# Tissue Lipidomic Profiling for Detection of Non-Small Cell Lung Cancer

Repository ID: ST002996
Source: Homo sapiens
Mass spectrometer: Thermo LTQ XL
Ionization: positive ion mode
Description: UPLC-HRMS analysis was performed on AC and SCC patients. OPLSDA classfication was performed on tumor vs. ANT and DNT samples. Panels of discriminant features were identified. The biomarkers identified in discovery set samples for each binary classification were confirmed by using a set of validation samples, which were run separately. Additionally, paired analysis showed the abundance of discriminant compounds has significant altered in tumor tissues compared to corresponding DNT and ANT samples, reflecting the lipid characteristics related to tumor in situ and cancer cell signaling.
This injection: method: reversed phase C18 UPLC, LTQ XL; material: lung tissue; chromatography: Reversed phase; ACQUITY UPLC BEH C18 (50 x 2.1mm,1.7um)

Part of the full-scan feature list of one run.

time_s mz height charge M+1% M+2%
681 749.6261 2.4e4 - - -
682 846.6358 2.1e5 1 53 -
682 197.2022 7.6e4 - - -
682 605.5159 3.5e4 - - -
683 606.5076 2.9e4 - - -
684 748.6255 5.8e4 - - -
684 605.5497 4.5e4 - - -
684 600.5186 3.9e4 - - -
684 744.5135 3.3e4 - - -
684 604.5179 2.6e4 - - -
685 782.5687 6.4e4 1 57 -
685 775.6271 2.8e4 - - -
687 1464.1357 1.0e5 1 76 -
687 605.5248 4.8e4 - - -
687 790.6249 3.6e4 - - -
687 1498.1544 9.9e4 1 86 -
687 197.2024 7.1e4 - - -
688 1494.1745 5.4e4 1 105 80
688 603.4988 3.2e4 - - -
688 914.6111 3.0e4 - - -
688 606.5167 2.8e4 - - -
689 1490.1497 1.5e5 1 93 -
689 750.6158 5.2e4 - - -
689 721.6379 3.5e4 - - -
690 720.5614 1.8e5 1 41 -
690 790.5244 9.1e4 - - -
690 720.6351 8.1e4 1 31 -
690 746.6666 7.2e4 1 44 -
690 720.5378 7.1e4 1 39 -
690 720.6513 5.1e4 1 44 -
690 746.6988 4.4e4 - - -
690 720.5007 3.9e4 - - -
690 429.5871 2.9e4 - - -
690 784.6224 2.5e4 - - -
691 817.5770 1.6e5 - - -
691 746.6482 1.4e5 1 34 -
691 1497.1474 5.8e4 - - -
691 720.6428 5.7e4 1 41 -
691 811.6677 5.2e4 - - -
691 792.5856 3.5e4 - - -
691 747.5458 3.1e4 - - -
691 722.6190 2.7e4 - - -
691 721.5380 2.6e4 - - -
691 199.0736 2.5e4 - - -
691 966.5662 2.3e4 - - -
691 742.5739 2.2e4 - - -
692 746.6742 7.2e4 1 44 -
692 777.6471 5.8e4 1 57 -
692 605.4949 5.3e4 - - -
692 180.1501 3.7e4 - - -
692 720.7528 2.9e4 - - -
692 746.4359 2.4e4 - - -
692 747.4954 2.3e4 - - -
693 803.6620 7.7e4 1 63 25
693 186.6540 4.8e4 - - -
693 747.6628 3.2e4 - - -
694 1440.1731 2.0e5 1 83 38
694 790.4728 2.6e4 - - -
695 746.6569 7.4e4 - - -
695 720.6699 5.3e4 1 39 -
695 746.7061 4.7e4 1 44 -
695 720.5079 3.9e4 - - -
695 765.5466 3.8e4 - - -
695 746.5042 3.6e4 1 74 -
695 720.6867 3.6e4 - - -
695 720.4933 2.8e4 - - -
696 720.6186 1.7e5 1 40 -
696 805.5923 5.1e4 1 28 -
696 746.5261 4.4e4 1 54 -
696 720.5151 3.7e4 - - -
696 747.5503 3.7e4 - - -
696 199.0613 3.6e4 - - -
696 721.5377 2.7e4 - - -
697 720.5713 1.9e5 1 37 10
697 721.6196 7.8e4 - - -
697 197.2061 7.3e4 - - -
697 746.6899 7.0e4 - - -
697 720.5467 6.3e4 - - -
697 746.5102 4.8e4 1 49 -
697 746.7115 4.8e4 - - -
697 790.6506 3.3e4 - - -
697 790.4610 2.4e4 - - -
697 825.6447 2.2e4 - - -
698 746.5763 1.9e5 - - -
698 747.6359 1.1e5 - - -
698 790.5259 1.0e5 - - -
698 746.5634 9.4e4 - - -
698 791.5934 5.4e4 - - -
698 797.6673 4.2e4 - - -
698 791.6034 4.0e4 - - -
698 746.4787 3.8e4 - - -
698 199.0632 3.6e4 - - -
698 746.7266 3.2e4 - - -
698 720.7214 2.8e4 - - -
698 606.5237 2.5e4 - - -
699 746.6426 1.8e5 - - -
699 804.5881 8.3e4 - - -
700 771.6373 2.1e5 - - -
700 764.5434 7.8e4 - - -
701 746.4898 3.5e4 - - -
701 605.5351 3.5e4 1 59 -
701 790.4863 3.3e4 - - -
701 796.5385 2.6e4 - - -
701 746.5428 6.7e4 - - -
701 823.6619 5.1e4 1 64 -
701 605.5069 3.7e4 - - -
701 747.6701 3.2e4 - - -
702 720.5621 6.7e4 - - -
702 829.7004 2.6e4 - - -
703 197.2033 5.5e4 - - -
704 790.5315 1.2e5 - - -
704 796.6593 9.6e4 - - -
704 796.6500 9.0e4 - - -
704 772.6483 7.6e4 1 38 -
704 797.5906 4.9e4 - - -
704 429.6093 2.3e4 - - -
705 790.5864 1.2e5 - - -
705 890.6620 9.3e4 1 69 20
705 605.5141 5.6e4 - - -
705 796.5756 5.0e4 - - -
705 790.5102 4.7e4 - - -
705 1173.0586 2.4e4 - - -
706 780.5909 1.7e5 1 46 13
706 199.0647 3.8e4 - - -
706 860.5215 2.6e4 - - -
706 773.6613 2.3e4 - - -
707 796.6756 4.1e4 1 52 32
707 1179.3970 2.6e4 - - -
708 686.5718 1.5e5 1 43 9
708 550.5544 4.0e4 - - -
708 584.5240 2.7e4 - - -
708 197.6424 2.5e4 - - -
708 746.5812 7.5e4 - - -
708 808.6193 6.1e4 1 68 -
708 772.6550 5.6e4 - - -
708 175.6825 4.4e4 - - -
708 872.6505 4.2e4 1 43 -
708 812.5398 4.0e4 - - -
708 429.6029 2.5e4 - - -
709 877.5481 9.1e4 1 45 -
709 791.5396 5.6e4 - - -
709 175.5711 4.7e4 - - -
710 712.5881 3.3e4 1 47 -
710 600.5194 3.1e4 - - -
710 826.6308 3.0e4 1 50 -
711 795.6075 2.6e4 - - -
712 175.5711 4.2e4 - - -
712 790.6386 2.9e4 1 59 -
713 851.6604 5.2e4 - - -
714 811.6672 1.8e5 1 41 12
714 638.5730 7.6e4 - - -
714 791.5969 5.3e4 - - -
714 791.5277 4.4e4 1 23 -
714 772.5930 3.2e4 - - -
714 720.6234 2.2e4 - - -
715 197.2024 5.4e4 - - -
715 746.5569 2.7e4 - - -
715 740.5598 2.3e4 - - -
715 874.6670 7.2e4 1 47 -
715 794.6029 5.2e4 - - -
715 522.5965 2.5e4 - - -
715 785.6533 2.4e4 - - -
716 626.5349 1.1e5 - - -
716 818.5798 4.1e4 - - -
716 1205.0525 4.1e4 1 24 -
716 639.5751 3.9e4 - - -
716 575.4964 3.5e4 1 42 -
716 227.1643 2.4e4 - - -
716 1173.3819 2.3e4 - - -
717 864.6467 2.1e5 1 48 -
717 790.5916 1.4e5 - - -
717 838.6093 7.5e4 - - -
717 838.5936 5.2e4 1 42 -
717 790.6336 4.6e4 1 39 -
717 1385.0719 3.2e4 - - -
717 791.6097 2.9e4 - - -
717 611.5631 2.6e4 - - -
718 790.6689 2.5e4 - - -
718 1173.0499 2.4e4 - - -
719 627.5378 4.1e4 - - -
719 790.6207 3.5e4 - - -
719 1208.0011 2.6e4 1 74 -
720 1383.0649 6.4e4 1 100 -
720 790.6006 6.3e4 - - -
720 197.1980 4.5e4 - - -
720 790.4988 3.5e4 - - -
721 1203.0468 1.2e5 1 91 -
721 862.6305 5.4e4 1 60 -
721 605.5091 5.1e4 1 55 23
721 665.5901 3.6e4 - - -
721 839.5969 3.6e4 - - -
721 849.6782 2.7e4 - - -
722 775.6309 1.1e5 1 36 12
722 1229.0627 9.1e4 1 93 43
722 790.5297 7.1e4 - - -
722 838.5944 6.7e4 1 56 -
722 615.4948 4.9e4 - - -
722 796.5742 3.5e4 - - -
722 605.4982 3.4e4 1 55 -
722 596.5972 3.2e4 1 42 -
722 636.5289 3.1e4 - - -
722 838.7146 3.0e4 - - -
722 1234.0200 2.6e4 1 83 -
723 732.5902 1.1e5 1 45 -
723 610.5660 3.8e4 - - -
723 639.5645 4.8e4 - - -
723 1352.8780 3.0e4 1 80 -
724 1345.0649 3.8e4 1 104 53
724 631.4691 2.5e4 - - -
725 1409.0821 3.7e4 1 96 -
725 838.7048 2.7e4 - - -
725 796.6433 2.3e4 - - -
726 664.5871 6.1e4 - - -
726 838.6905 3.8e4 - - -
726 199.0645 3.0e4 - - -
726 601.5113 2.8e4 - - -
726 641.5105 2.7e4 1 47 -
726 605.5343 2.5e4 - - -
726 429.5955 2.2e4 - - -
726 209.6607 2.2e4 - - -
727 838.6785 5.7e4 1 59 -
727 1256.0821 3.6e4 1 43 -
727 657.4843 2.3e4 1 48 -
728 636.5353 4.3e4 1 31 -
728 199.0666 2.4e4 - - -
729 828.6662 1.0e5 - - -
730 790.5332 6.4e4 - - -
730 752.4877 3.4e4 1 61 -
730 838.5769 3.1e4 - - -
730 752.6356 2.8e4 1 44 -
730 753.5120 2.5e4 - - -
730 840.6616 2.4e4 - - -
731 827.6634 2.2e5 - - -
731 1371.0805 5.9e4 1 81 46
731 197.2057 5.5e4 - - -
731 1255.0784 3.8e4 - - -
732 676.5276 2.3e5 1 39 9
732 752.5946 1.3e5 1 34 10
732 752.5351 1.1e5 1 48 11
732 753.5236 4.7e4 1 26 -
732 752.6044 4.4e4 - - -
732 752.6128 4.4e4 1 40 -
732 636.5830 3.9e4 - - -
732 752.5071 3.7e4 1 53 -
732 1472.1045 3.7e4 - - -
732 1428.0786 3.4e4 1 71 -
732 1321.0646 3.2e4 - - -
732 167.2376 2.8e4 - - -
732 752.6557 2.5e4 - - -
733 753.5912 5.9e4 1 23 -
733 1498.1563 2.7e4 - - -
734 188.1422 2.8e4 - - -
735 702.5145 4.6e4 - - -
735 167.1262 3.3e4 - - -
735 774.5398 2.3e4 1 47 -
735 605.5089 2.2e4 - - -
736 752.5839 1.3e5 - - -
736 1496.1062 2.3e4 - - -
736 752.4805 2.3e4 - - -
737 752.5150 5.9e4 - - -
737 753.5367 5.5e4 - - -
737 1473.1090 3.6e4 1 64 -
737 702.5015 3.0e4 - - -
737 702.5850 2.7e4 - - -
737 838.6010 2.4e4 - - -
737 752.6596 2.2e4 - - -
737 752.4968 4.5e4 1 51 -
737 161.5690 3.9e4 - - -
737 752.6389 3.7e4 - - -
737 702.4866 2.8e4 - - -
737 1322.0694 2.8e4 - - -
739 801.6437 6.8e4 1 50 -
739 197.2019 4.9e4 - - -
739 843.5923 3.8e4 - - -
739 161.6804 3.1e4 - - -
739 752.6471 2.9e4 - - -
740 703.5234 2.9e4 - - -
741 653.5540 6.5e4 1 24 -
742 772.6565 3.5e4 1 48 -
743 874.6669 1.1e5 1 58 -
743 1474.1558 1.0e5 1 85 43
743 1434.0871 3.4e4 1 103 52
744 1482.1172 9.5e4 1 36 28
744 820.6200 7.9e4 1 54 -
745 702.5187 8.1e4 1 41 -
745 724.5263 2.9e4 1 40 -
745 728.5278 2.9e4 1 48 -
745 728.5869 2.7e4 1 70 -
745 728.5969 2.4e4 - - -
745 847.6891 2.1e5 1 48 13
745 652.5508 1.9e5 - - -
745 782.5683 1.0e5 1 40 -
745 702.5699 7.7e4 - - -
745 702.5799 5.3e4 - - -
745 772.6460 4.7e4 - - -
745 772.6581 3.1e4 - - -
746 1458.1133 4.9e4 - - -
746 702.6020 2.7e4 - - -
746 123.0548 2.5e4 - - -
747 822.5995 4.9e4 1 46 -
747 642.5450 2.8e4 - - -
748 758.5689 1.1e5 1 46 -
748 810.6357 7.9e4 1 49 -
748 116.0701 2.3e4 - - -
749 391.2839 1.3e5 1 21 -
749 199.0658 2.2e4 - - -
750 660.5562 2.3e5 - - -
750 102.1272 2.2e5 - - -
750 837.6824 4.9e4 - - -
750 731.5676 4.5e4 - - -
751 686.5716 7.8e4 1 40 -
751 184.0732 2.8e4 - - -
752 690.6029 2.7e4 1 52 -
753 842.5889 8.5e4 - - -
753 177.0337 8.5e4 - - -
753 868.6049 4.3e4 1 51 -
753 429.4042 3.8e4 - - -
753 760.6212 3.6e4 - - -
753 174.1600 3.3e4 - - -
754 568.5568 2.2e5 1 10 -
754 311.0134 6.3e4 - - -
754 548.5393 1.4e5 1 24 -
754 734.6052 1.1e5 1 42 9
754 171.1491 5.4e4 - - -
754 1154.0752 2.6e4 - - -
755 611.6081 1.6e5 1 27 6
756 1132.0942 1.7e5 1 71 26
756 821.6723 3.4e4 1 46 -
756 588.5313 3.1e4 1 44 -
757 1279.8238 5.5e4 1 83 32
757 804.5733 5.1e4 - - -
757 790.5968 2.8e4 - - -
758 678.5429 3.7e4 1 54 -
758 785.6802 3.4e4 - - -
758 549.5436 2.9e4 1 36 -
759 733.5944 9.7e4 - - -
759 103.1112 5.5e4 - - -
759 605.5129 2.5e4 - - -
759 785.6196 2.4e4 1 54 -
761 747.6382 5.6e4 - - -
762 762.6653 7.1e4 - - -
762 706.5649 3.3e4 - - -
762 1328.1447 4.3e4 1 92 45
762 762.5262 4.0e4 - - -
762 1465.1382 3.0e4 - - -
763 780.5900 1.1e5 1 49 -
763 730.5782 7.6e4 - - -
763 758.6073 6.0e4 1 43 -
763 1466.1506 4.9e4 - - -
763 1355.1634 2.9e4 - - -
763 805.5764 2.6e4 - - -
763 827.6339 2.4e4 - - -
765 864.6467 2.3e5 1 54 15
765 762.4545 3.4e4 2 47 -
765 1132.7694 3.4e4 - - -
765 785.5875 3.0e4 - - -
765 856.6411 2.9e4 1 59 -
766 762.5655 2.3e5 1 51 -
766 823.6390 1.4e5 - - -
766 762.5292 9.1e4 - - -
766 826.6301 4.8e4 - - -
766 763.7065 3.2e4 - - -
766 429.5704 2.6e4 - - -
766 879.5715 2.4e4 - - -
766 762.3594 2.3e4 - - -
767 762.6484 1.8e5 - - -
767 762.7112 7.6e4 1 47 -
767 1354.1601 3.2e4 - - -
767 762.3732 3.1e4 - - -
767 762.3363 2.5e4 2 96 -
768 763.5842 2.2e5 1 16 -
768 762.4946 4.8e4 1 61 -
768 731.5799 4.2e4 - - -
768 169.3576 3.3e4 - - -
768 1467.1543 3.1e4 - - -
768 762.2973 2.5e4 2 113 -
768 966.5301 2.4e4 - - -
769 1464.1347 3.3e4 - - -
769 762.3486 3.1e4 2 98 -
769 878.5688 3.1e4 - - -
769 901.6861 2.8e4 - - -
769 762.8953 2.6e4 - - -
769 762.3179 2.4e4 2 127 -
769 894.6200 2.3e4 - - -
769 762.3068 2.3e4 - - -
769 762.9065 2.3e4 - - -
769 767.5767 8.7e4 1 21 -
769 190.6529 7.7e4 - - -
769 763.5373 7.4e4 - - -
769 784.5828 7.3e4 - - -
769 619.5847 5.2e4 1 30 -
769 763.8328 2.5e4 - - -
770 763.5282 4.1e4 - - -
770 190.9035 3.6e4 - - -
770 900.6830 2.9e4 - - -
770 763.4629 2.7e4 - - -
771 730.5646 1.5e5 - - -
771 762.6998 7.2e4 1 62 -
771 762.8063 2.8e4 - - -
771 762.8733 2.5e4 - - -
